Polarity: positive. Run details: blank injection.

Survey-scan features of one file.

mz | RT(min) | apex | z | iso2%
85.040 | 13.32 | 1.2e4 | - | -
134.096 | 13.32 | 1.1e4 | - | -
179.118 | 13.32 | 1.0e4 | - | -
123.037 | 13.32 | 8.8e3 | - | -
258.169 | 13.32 | 8.2e3 | - | -
144.982 | 13.35 | 1.3e5 | - | -
176.139 | 13.35 | 1.2e4 | - | -
175.119 | 13.35 | 1.1e4 | - | -
134.092 | 13.35 | 1.0e4 | - | -
212.128 | 13.35 | 7.8e3 | - | -
125.071 | 13.39 | 1.2e5 | - | -
135.076 | 13.39 | 1.2e5 | - | -
169.086 | 13.39 | 1.3e4 | - | -
196.017 | 13.39 | 8.4e3 | - | -
119.061 | 13.39 | 8.3e3 | - | -
253.179 | 13.39 | 7.7e3 | - | -
127.061 | 13.42 | 1.2e5 | - | -
213.148 | 13.42 | 1.3e4 | - | -
388.254 | 13.42 | 1.1e4 | - | -
190.107 | 13.42 | 1.0e4 | - | -
111.017 | 13.42 | 9.3e3 | - | -
147.055 | 13.42 | 7.6e3 | - | -
222.149 | 13.46 | 1.6e4 | - | -
248.170 | 13.46 | 1.1e4 | - | -
172.129 | 13.46 | 9.1e3 | - | -
124.041 | 13.49 | 2.7e4 | - | -
113.060 | 13.49 | 1.2e4 | - | -
87.092 | 13.49 | 1.1e4 | - | -
271.143 | 13.49 | 1.1e4 | - | -
169.122 | 13.49 | 9.3e3 | - | -
291.068 | 13.52 | 1.5e4 | - | -
163.033 | 13.52 | 1.4e4 | - | -
236.073 | 13.52 | 1.2e4 | - | -
201.123 | 13.52 | 9.5e3 | - | -
209.153 | 13.52 | 9.1e3 | - | -
101.060 | 13.56 | 1.0e4 | - | -
159.121 | 13.56 | 9.6e3 | - | -
100.051 | 13.56 | 7.7e3 | - | -
127.074 | 13.56 | 7.2e3 | - | -
197.008 | 13.59 | 1.0e4 | - | -
